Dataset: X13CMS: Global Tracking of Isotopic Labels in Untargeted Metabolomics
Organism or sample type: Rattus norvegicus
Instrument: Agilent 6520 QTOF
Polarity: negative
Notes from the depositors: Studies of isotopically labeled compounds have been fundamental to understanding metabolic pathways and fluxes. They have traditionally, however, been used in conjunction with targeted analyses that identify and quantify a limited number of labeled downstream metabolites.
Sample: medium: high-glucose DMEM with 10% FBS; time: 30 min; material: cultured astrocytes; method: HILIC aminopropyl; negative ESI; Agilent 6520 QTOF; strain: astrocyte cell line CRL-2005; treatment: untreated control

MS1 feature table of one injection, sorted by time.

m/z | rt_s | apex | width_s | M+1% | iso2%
187.008 | 1898 | 4.0e3 | 100 | - | -
154.946 | 1898 | 2.7e3 | 171 | - | -
160.015 | 1898 | 2.4e3 | 116 | - | -
317.000 | 1900 | 3.3e3 | 74 | - | -
301.017 | 1901 | 2.2e3 | 22 | - | -
359.011 | 1901 | 5.9e3 | 71 | - | -
318.992 | 1902 | 6.0e3 | 86 | - | -
237.991 | 1906 | 5.9e3 | 98 | - | -
254.955 | 1907 | 3.6e3 | 180 | - | -
221.054 | 1908 | 3.9e3 | 124 | - | -
301.021 | 1908 | 2.1e3 | 8 | - | -
252.969 | 1912 | 4.2e3 | 28 | - | -
285.023 | 1913 | 2.1e3 | 18 | - | -
241.014 | 1914 | 4.0e3 | 56 | - | -
173.005 | 1924 | 2.3e3 | 9 | - | -
161.011 | 1927 | 2.4e3 | 35 | - | -
252.969 | 1942 | 3.4e3 | 38 | - | -
178.970 | 1949 | 2.2e3 | 34 | - | -
143.026 | 1951 | 3.1e3 | 26 | - | -
333.056 | 1954 | 5.5e3 | 21 | - | -
132.981 | 1955 | 2.9e3 | 71 | - | -
223.020 | 1956 | 2.7e3 | 19 | - | -
95.980 | 1958 | 4.3e3 | 131 | - | -
117.003 | 1964 | 3.4e3 | 77 | - | -
256.988 | 1965 | 2.4e3 | 8 | - | -
198.961 | 1965 | 2.3e3 | 59 | - | -
134.970 | 1966 | 5.2e3 | 46 | - | -
116.960 | 1967 | 4.3e3 | 35 | - | -
90.971 | 1967 | 2.4e3 | 22 | - | -
100.985 | 1968 | 5.1e3 | 30 | - | -
274.057 | 1968 | 2.8e3 | 78 | - | -
122.967 | 1968 | 2.5e3 | 21 | - | -
56.996 | 1971 | 5.8e3 | 38 | - | -
161.010 | 1975 | 2.5e3 | 11 | - | -
169.985 | 1975 | 2.2e3 | 9 | - | -
208.019 | 1976 | 2.9e3 | 11 | - | -
186.024 | 1977 | 2.8e3 | 12 | - | -
214.027 | 1977 | 5.9e3 | 21 | - | -
250.029 | 1977 | 2.4e3 | 11 | - | -
323.042 | 1979 | 6.9e3 | 21 | - | -
508.051 | 1980 | 2.9e3 | 23 | - | -
230.014 | 1980 | 2.8e3 | 5 | - | -
303.040 | 1980 | 2.7e3 | 6 | - | -
287.046 | 1981 | 8.4e3 | 15 | - | -
339.021 | 1981 | 4.1e3 | 11 | - | -
115.002 | 1982 | 4.6e3 | 20 | - | -
492.072 | 1982 | 2.9e3 | 24 | - | -
470.091 | 1983 | 5.5e3 | 21 | - | -
464.081 | 1984 | 3.3e3 | 18 | - | -
486.069 | 1985 | 4.5e3 | 21 | - | -
303.050 | 1986 | 2.8e3 | 7 | - | -
332.052 | 1987 | 5.2e3 | 22 | - | -
129.038 | 1987 | 3.6e3 | 20 | - | -
244.014 | 1988 | 8.6e3 | 29 | - | -
478.094 | 1988 | 3.0e3 | 15 | - | -
293.097 | 1989 | 3.7e3 | 16 | - | -
229.043 | 1989 | 3.3e3 | 31 | - | -
506.088 | 1990 | 4.4e3 | 23 | - | -
522.062 | 1990 | 3.9e3 | 23 | - | -
333.052 | 1990 | 3.1e3 | 21 | - | -
484.105 | 1991 | 6.6e3 | 20 | - | -
359.042 | 1991 | 2.7e3 | 27 | - | -
500.078 | 1993 | 6.5e3 | 20 | - | -
103.058 | 1993 | 4.0e3 | 22 | - | -
129.040 | 1998 | 2.4e3 | 8 | - | -
250.029 | 2000 | 2.6e3 | 14 | - | -
184.000 | 2001 | 7.0e3 | 38 | - | -
186.023 | 2001 | 2.2e3 | 19 | - | -
831.128 | 2003 | 6.1e3 | 14 | - | -
317.043 | 2004 | 3.3e3 | 5 | - | -
847.102 | 2004 | 2.2e3 | 12 | - | -
208.018 | 2006 | 3.6e3 | 18 | - | -
832.129 | 2006 | 2.2e3 | 13 | - | -
236.990 | 2007 | 3.0e3 | 49 | - | -
795.131 | 2007 | 3.0e3 | 14 | - | -
179.050 | 2007 | 2.4e3 | 5 | - | -
684.077 | 2008 | 5.2e3 | 16 | 33 | -
236.989 | 2008 | 2.9e3 | 8 | - | -
562.031 | 2010 | 3.6e3 | 16 | - | -
160.060 | 2011 | 1.0e4 | 17 | - | -
202.025 | 2013 | 2.9e3 | 31 | - | -
195.047 | 2013 | 2.5e3 | 46 | - | -
181.007 | 2031 | 3.0e3 | 55 | - | -
286.101 | 2039 | 3.1e3 | 27 | - | -
154.946 | 2042 | 2.5e3 | 48 | - | -
260.021 | 2048 | 4.2e3 | 20 | 25 | -
274.058 | 2048 | 3.2e3 | 45 | - | -
122.967 | 2050 | 4.8e3 | 41 | - | -
100.985 | 2052 | 9.4e3 | 375 | - | -
95.980 | 2052 | 4.6e3 | 54 | - | -
195.048 | 2062 | 3.4e3 | 26 | - | -
145.096 | 2062 | 3.4e3 | 138 | - | -
365.121 | 2062 | 2.5e3 | 18 | - | -
324.080 | 2062 | 2.3e3 | 22 | - | -
122.981 | 2063 | 5.0e3 | 17 | - | -
274.101 | 2063 | 3.4e3 | 23 | - | -
118.952 | 2063 | 2.8e3 | 36 | - | -
178.969 | 2064 | 5.4e3 | 38 | - | -
142.996 | 2064 | 3.3e3 | 38 | - | -
133.032 | 2064 | 2.2e3 | 17 | - | -
180.951 | 2065 | 7.5e3 | 35 | - | -
280.035 | 2065 | 6.9e3 | 16 | - | -
60.994 | 2065 | 5.9e3 | 40 | - | -
228.062 | 2065 | 5.5e3 | 22 | - | -
118.049 | 2065 | 5.1e3 | 51 | - | -
266.039 | 2065 | 4.1e3 | 24 | - | -
548.186 | 2065 | 3.3e3 | 15 | - | -
521.075 | 2065 | 2.2e3 | 17 | - | -
461.109 | 2066 | 8.2e3 | 18 | 17 | -
427.122 | 2066 | 4.3e3 | 16 | - | -
449.103 | 2066 | 3.9e3 | 18 | - | -
483.090 | 2066 | 3.5e3 | 18 | - | -
425.142 | 2067 | 5.7e3 | 16 | - | -
144.976 | 2067 | 5.5e3 | 43 | - | -
644.173 | 2067 | 2.8e3 | 12 | - | -
135.030 | 2068 | 2.4e3 | 100 | - | -
304.115 | 2069 | 2.2e3 | 18 | - | -
154.061 | 2074 | 3.9e3 | 47 | - | -
120.013 | 2074 | 2.7e3 | 21 | - | -
143.030 | 2084 | 2.9e3 | 115 | - | -
194.931 | 2089 | 2.4e3 | 8 | - | -
194.928 | 2096 | 2.8e3 | 11 | - | -
248.076 | 2097 | 4.1e3 | 45 | - | -
181.007 | 2098 | 3.2e3 | 174 | - | -
215.031 | 2098 | 3.4e3 | 125 | - | -
122.967 | 2099 | 4.6e3 | 249 | - | -
143.030 | 2102 | 3.2e3 | 23 | - | -
114.980 | 2104 | 2.6e3 | 254 | - | -
182.931 | 2104 | 2.2e3 | 95 | - | -
179.052 | 2106 | 3.6e3 | 247 | - | -
194.921 | 2115 | 2.9e3 | 10 | - | -
120.015 | 2124 | 3.5e3 | 53 | - | -
247.042 | 2124 | 2.6e3 | 127 | - | -
281.058 | 2124 | 2.2e3 | 27 | - | -
194.904 | 2125 | 2.8e3 | 4 | - | -
194.934 | 2126 | 2.5e3 | 4 | - | -
260.998 | 2127 | 5.2e3 | 32 | - | -
143.031 | 2127 | 2.8e3 | 6 | - | -
164.977 | 2128 | 2.4e3 | 189 | - | -
204.912 | 2128 | 2.2e3 | 129 | - | -
442.107 | 2131 | 2.8e3 | 32 | - | -
188.938 | 2133 | 2.9e3 | 242 | - | -
194.933 | 2135 | 3.0e3 | 9 | - | -
143.028 | 2144 | 3.1e3 | 14 | - | -
166.956 | 2150 | 3.1e3 | 251 | - | -
116.960 | 2153 | 6.8e3 | 310 | - | -
192.068 | 2153 | 2.5e3 | 251 | - | -
174.953 | 2157 | 2.5e3 | 91 | - | -
261.110 | 2166 | 3.6e3 | 27 | - | -
154.026 | 2166 | 2.5e3 | 36 | - | -
194.932 | 2169 | 3.3e3 | 28 | - | -
328.055 | 2170 | 5.9e3 | 61 | - | -
307.077 | 2171 | 5.8e3 | 58 | - | -
174.954 | 2172 | 2.7e3 | 15 | - | -
308.074 | 2178 | 3.1e3 | 27 | - | -
194.931 | 2189 | 3.5e3 | 17 | - | -
194.904 | 2190 | 4.9e3 | 61 | - | -
174.952 | 2192 | 2.6e3 | 8 | - | -
174.956 | 2194 | 2.7e3 | 30 | - | -
143.031 | 2217 | 3.3e3 | 127 | - | -
391.001 | 2226 | 2.7e3 | 40 | - | -
174.957 | 2227 | 2.7e3 | 11 | - | -
376.030 | 2227 | 2.6e3 | 40 | - | -
194.931 | 2229 | 3.5e3 | 4 | - | -
134.972 | 2239 | 7.8e3 | 322 | - | -
176.043 | 2240 | 2.6e3 | 193 | - | -
317.023 | 2241 | 4.4e3 | 28 | - | -
667.184 | 2242 | 2.7e3 | 30 | - | -
297.038 | 2243 | 4.5e3 | 24 | - | -
194.905 | 2256 | 5.9e3 | 34 | - | -
179.050 | 2259 | 3.1e3 | 122 | - | -
173.957 | 2271 | 3.6e3 | 260 | - | -
174.954 | 2278 | 3.9e3 | 68 | - | -
247.043 | 2279 | 2.6e3 | 84 | - | -
154.946 | 2281 | 5.5e3 | 235 | - | -
176.044 | 2281 | 2.3e3 | 71 | - | -
176.982 | 2282 | 7.8e3 | 342 | - | -
232.923 | 2285 | 4.7e3 | 96 | - | -
116.928 | 2293 | 5.2e3 | 92 | - | -
289.104 | 2293 | 2.5e3 | 19 | - | -
334.093 | 2294 | 3.7e3 | 22 | - | -
259.126 | 2295 | 3.3e3 | 19 | - | -
548.143 | 2295 | 2.6e3 | 24 | - | -
365.137 | 2296 | 3.4e3 | 32 | - | -
245.111 | 2299 | 4.6e3 | 26 | - | -
274.058 | 2300 | 3.1e3 | 235 | - | -
247.042 | 2300 | 2.4e3 | 32 | - | -
178.966 | 2302 | 2.4e3 | 49 | - | -
133.013 | 2303 | 8.1e3 | 50 | - | -
231.096 | 2303 | 6.3e3 | 20 | - | -
203.065 | 2305 | 3.0e3 | 30 | - | -
340.056 | 2307 | 6.7e3 | 20 | 18 | -
158.533 | 2307 | 2.3e3 | 19 | - | -
189.050 | 2308 | 3.9e3 | 23 | - | -
189.051 | 2310 | 3.4e3 | 15 | - | -
194.909 | 2312 | 9.2e3 | 90 | - | -
232.971 | 2312 | 2.3e3 | 11 | - | -
274.062 | 2314 | 2.5e3 | 20 | - | -
233.073 | 2315 | 3.0e3 | 20 | - | -
272.881 | 2315 | 2.7e3 | 84 | - | -
174.953 | 2316 | 3.8e3 | 57 | - | -
267.089 | 2322 | 4.2e3 | 23 | - | -
274.058 | 2322 | 2.3e3 | 10 | - | -
319.106 | 2325 | 2.3e3 | 13 | - | -
210.027 | 2326 | 6.0e3 | 18 | - | -
585.028 | 2326 | 2.5e3 | 27 | - | -
507.052 | 2327 | 7.3e3 | 26 | 36 | 25
371.044 | 2327 | 5.1e3 | 23 | 23 | -
32.981 | 2328 | 3.9e3 | 21 | - | -
545.157 | 2329 | 5.1e3 | 18 | 33 | -
689.166 | 2329 | 4.8e3 | 17 | - | -
192.060 | 2329 | 2.1e3 | 10 | - | -
685.194 | 2330 | 5.2e3 | 15 | 48 | -
188.055 | 2330 | 3.1e3 | 20 | - | -
395.064 | 2330 | 2.9e3 | 23 | - | -
351.099 | 2331 | 6.7e3 | 25 | 24 | -
159.065 | 2331 | 4.1e3 | 26 | - | -
431.066 | 2331 | 2.7e3 | 22 | - | -
373.079 | 2332 | 4.9e3 | 25 | - | -
218.066 | 2332 | 2.6e3 | 20 | - | -
239.058 | 2333 | 6.3e3 | 17 | - | -
229.132 | 2333 | 5.4e3 | 19 | - | -
217.101 | 2333 | 2.2e3 | 13 | - | -
174.041 | 2336 | 5.5e3 | 20 | - | -
99.042 | 2340 | 3.9e3 | 16 | - | -
189.072 | 2342 | 3.2e3 | 16 | - | -
194.911 | 2343 | 5.6e3 | 8 | - | -
300.047 | 2344 | 2.2e3 | 21 | - | -
238.977 | 2346 | 4.4e3 | 24 | - | -
145.050 | 2347 | 2.7e3 | 19 | - | -
194.933 | 2348 | 3.7e3 | 11 | - | -
131.034 | 2349 | 9.7e3 | 17 | 10 | -
178.983 | 2359 | 2.4e3 | 7 | - | -
194.937 | 2360 | 2.7e3 | 15 | - | -
135.017 | 2364 | 5.4e3 | 29 | - | -
196.070 | 2365 | 3.2e3 | 18 | - | -
99.042 | 2368 | 4.5e3 | 20 | - | -
71.014 | 2368 | 4.1e3 | 48 | - | -
229.010 | 2372 | 3.8e3 | 22 | - | -
154.947 | 2373 | 3.4e3 | 25 | - | -
174.952 | 2373 | 3.1e3 | 32 | - | -
650.032 | 2378 | 2.9e3 | 19 | - | -
644.024 | 2380 | 3.7e3 | 21 | - | -
129.018 | 2381 | 3.3e3 | 22 | - | -
289.096 | 2382 | 3.3e3 | 26 | - | -
469.041 | 2382 | 2.9e3 | 23 | - | -
179.047 | 2382 | 2.3e3 | 13 | - | -
289.031 | 2383 | 7.1e3 | 22 | - | -
143.032 | 2383 | 3.7e3 | 159 | - | -
463.032 | 2385 | 3.3e3 | 22 | - | -
851.161 | 2388 | 2.4e3 | 20 | - | -
136.988 | 2389 | 2.2e3 | 98 | - | -
171.064 | 2390 | 6.2e3 | 12 | - | -
260.024 | 2390 | 3.4e3 | 24 | - | -
190.019 | 2392 | 3.9e3 | 11 | - | -
685.103 | 2392 | 3.2e3 | 19 | - | -
112.041 | 2392 | 2.4e3 | 27 | - | -
305.048 | 2392 | 2.2e3 | 8 | - | -
138.970 | 2393 | 9.9e3 | 8 | - | -
266.939 | 2393 | 4.5e3 | 12 | - | -
149.008 | 2393 | 3.4e3 | 8 | - | -
190.022 | 2393 | 3.4e3 | 11 | - | -
193.049 | 2393 | 2.9e3 | 6 | - | -
232.924 | 2393 | 2.2e3 | 20 | - | -
210.910 | 2394 | 6.2e3 | 8 | - | -
282.943 | 2394 | 3.8e3 | 7 | - | -
336.996 | 2394 | 2.4e3 | 13 | - | -
288.886 | 2395 | 6.0e3 | 9 | - | -
261.010 | 2396 | 4.3e3 | 10 | - | -
291.020 | 2396 | 2.8e3 | 11 | - | -
357.095 | 2396 | 2.5e3 | 11 | - | -
587.024 | 2397 | 7.5e3 | 21 | 21 | -
208.952 | 2397 | 3.0e3 | 14 | - | -
545.025 | 2399 | 4.6e3 | 20 | - | -
535.033 | 2399 | 2.3e3 | 26 | - | -
282.018 | 2400 | 6.8e3 | 24 | 21 | -
356.987 | 2401 | 9.5e3 | 20 | - | -
525.043 | 2401 | 3.8e3 | 22 | - | -
378.969 | 2401 | 2.4e3 | 18 | - | -
176.930 | 2402 | 3.4e3 | 15 | - | -
524.046 | 2406 | 4.3e3 | 22 | - | -
684.992 | 2406 | 3.2e3 | 22 | - | -
643.000 | 2407 | 3.0e3 | 20 | - | -
663.010 | 2408 | 4.2e3 | 19 | - | -
621.010 | 2408 | 2.6e3 | 15 | - | -
195.926 | 2409 | 4.7e3 | 19 | - | -
336.857 | 2409 | 4.2e3 | 16 | - | -
238.890 | 2410 | 3.3e3 | 23 | - | -
314.875 | 2411 | 7.6e3 | 13 | - | -
232.884 | 2411 | 4.6e3 | 13 | - | -
420.008 | 2413 | 3.8e3 | 13 | - | -
218.905 | 2413 | 3.3e3 | 16 | - | -
322.042 | 2415 | 8.9e3 | 21 | 15 | -
136.951 | 2415 | 2.1e3 | 25 | - | -
154.950 | 2416 | 2.5e3 | 8 | - | -
232.919 | 2416 | 2.4e3 | 5 | - | -
176.928 | 2417 | 3.4e3 | 6 | - | -
134.914 | 2418 | 2.3e3 | 27 | - | -
254.904 | 2419 | 2.9e3 | 9 | - | -
138.983 | 2420 | 4.9e3 | 19 | - | -
330.886 | 2420 | 2.2e3 | 8 | - | -
175.937 | 2420 | 2.1e3 | 27 | - | -
270.924 | 2422 | 4.4e3 | 14 | - | -
274.893 | 2422 | 2.3e3 | 37 | - | -
60.994 | 2424 | 4.5e3 | 8 | - | -
166.014 | 2425 | 5.7e3 | 9 | - | -
417.069 | 2425 | 4.9e3 | 25 | - | -
190.015 | 2425 | 2.3e3 | 7 | - | -
427.125 | 2426 | 3.1e3 | 13 | - | -
179.047 | 2426 | 2.4e3 | 25 | - | -
447.105 | 2427 | 2.6e3 | 25 | - | -
122.967 | 2430 | 2.5e3 | 58 | - | -
136.988 | 2430 | 2.1e3 | 9 | - | -
100.985 | 2432 | 6.1e3 | 66 | - | -
116.959 | 2432 | 5.9e3 | 63 | - | -
232.923 | 2432 | 5.5e3 | 62 | 18 | 30
265.080 | 2432 | 3.0e3 | 22 | - | -
626.191 | 2432 | 2.9e3 | 26 | - | -
274.058 | 2433 | 2.1e3 | 50 | - | -
56.996 | 2434 | 7.6e3 | 66 | - | -
61.989 | 2437 | 6.6e3 | 53 | - | -
255.112 | 2443 | 5.2e3 | 26 | 28 | -
334.092 | 2444 | 3.0e3 | 24 | - | -
587.128 | 2445 | 2.2e3 | 29 | - | -
368.034 | 2446 | 3.2e3 | 19 | - | -
338.064 | 2447 | 2.2e3 | 25 | - | -
195.905 | 2450 | 4.1e3 | 61 | - | -
134.972 | 2452 | 7.0e3 | 65 | - | -
173.956 | 2452 | 4.1e3 | 66 | - | -
116.928 | 2453 | 8.0e3 | 55 | 16 | -
272.881 | 2455 | 6.7e3 | 60 | - | -
234.918 | 2456 | 2.3e3 | 30 | - | -
232.972 | 2462 | 2.6e3 | 77 | - | -
196.921 | 2462 | 2.6e3 | 9 | - | -
121.029 | 2463 | 7.2e3 | 23 | - | -
179.047 | 2470 | 2.8e3 | 66 | - | -
154.946 | 2474 | 6.1e3 | 59 | - | -
236.021 | 2479 | 2.5e3 | 6 | - | -
88.988 | 2480 | 6.9e3 | 7 | - | -
137.022 | 2481 | 2.8e3 | 26 | - | -
200.982 | 2481 | 2.2e3 | 9 | - | -
136.961 | 2482 | 2.8e3 | 8 | - | -
274.877 | 2483 | 4.5e3 | 7 | - | -
330.895 | 2483 | 4.3e3 | 12 | - | -
352.852 | 2484 | 2.9e3 | 9 | - | -
291.030 | 2485 | 2.2e3 | 9 | - | -
118.951 | 2487 | 7.0e3 | 58 | - | -
434.849 | 2490 | 2.5e3 | 7 | - | -
291.027 | 2491 | 2.5e3 | 10 | - | -
294.906 | 2491 | 2.2e3 | 17 | - | -
330.887 | 2493 | 3.8e3 | 14 | - | -
178.970 | 2494 | 1.0e4 | 45 | - | -
98.972 | 2494 | 3.9e3 | 29 | - | -
532.834 | 2495 | 2.4e3 | 20 | - | -
198.916 | 2496 | 5.9e3 | 35 | - | -
112.936 | 2496 | 5.6e3 | 30 | - | -
232.904 | 2496 | 3.9e3 | 24 | - | -
334.876 | 2496 | 3.0e3 | 29 | - | -
254.913 | 2497 | 6.1e3 | 26 | - | -
336.884 | 2497 | 3.7e3 | 34 | - | -
412.878 | 2498 | 1.0e4 | 19 | - | -
178.883 | 2498 | 2.7e3 | 35 | - | -
175.946 | 2499 | 4.3e3 | 47 | - | -
434.855 | 2499 | 3.0e3 | 9 | - | -
214.937 | 2505 | 5.6e3 | 63 | - | -
291.029 | 2508 | 2.6e3 | 54 | - | -
274.882 | 2509 | 3.2e3 | 8 | - | -
136.961 | 2513 | 3.0e3 | 41 | - | -
588.069 | 2513 | 2.8e3 | 14 | - | -
274.877 | 2515 | 4.8e3 | 16 | - | -
136.986 | 2516 | 2.3e3 | 41 | - | -
352.852 | 2518 | 2.6e3 | 18 | - | -
604.064 | 2519 | 2.9e3 | 22 | - | -
386.030 | 2519 | 2.4e3 | 23 | - | -
234.912 | 2521 | 8.0e3 | 56 | 14 | 23
312.889 | 2522 | 8.6e3 | 24 | - | -
330.898 | 2522 | 7.6e3 | 24 | - | -
390.865 | 2522 | 3.3e3 | 22 | - | -
191.019 | 2523 | 2.6e3 | 54 | - | -
88.988 | 2523 | 5.5e3 | 30 | - | -
112.041 | 2523 | 2.5e3 | 39 | - | -
408.876 | 2524 | 3.0e3 | 26 | - | -
190.016 | 2524 | 2.5e3 | 40 | - | -
179.045 | 2533 | 2.5e3 | 33 | - | -
731.096 | 2543 | 3.5e3 | 33 | - | -
306.070 | 2549 | 9.9e3 | 49 | 12 | -
709.114 | 2549 | 6.0e3 | 29 | 30 | -
635.120 | 2549 | 3.2e3 | 36 | - | -
272.881 | 2551 | 6.0e3 | 79 | - | -
614.140 | 2551 | 5.0e3 | 33 | 27 | -
316.057 | 2551 | 2.2e3 | 33 | - | -
196.916 | 2552 | 2.8e3 | 22 | - | -
649.094 | 2553 | 3.3e3 | 33 | 29 | 28
195.905 | 2553 | 4.2e3 | 65 | - | -
655.102 | 2553 | 3.6e3 | 38 | 29 | -
208.933 | 2555 | 3.9e3 | 53 | - | -
234.920 | 2563 | 2.7e3 | 93 | - | -
247.041 | 2568 | 3.1e3 | 95 | - | -
116.928 | 2569 | 6.3e3 | 81 | - | -
196.920 | 2577 | 2.4e3 | 33 | - | -
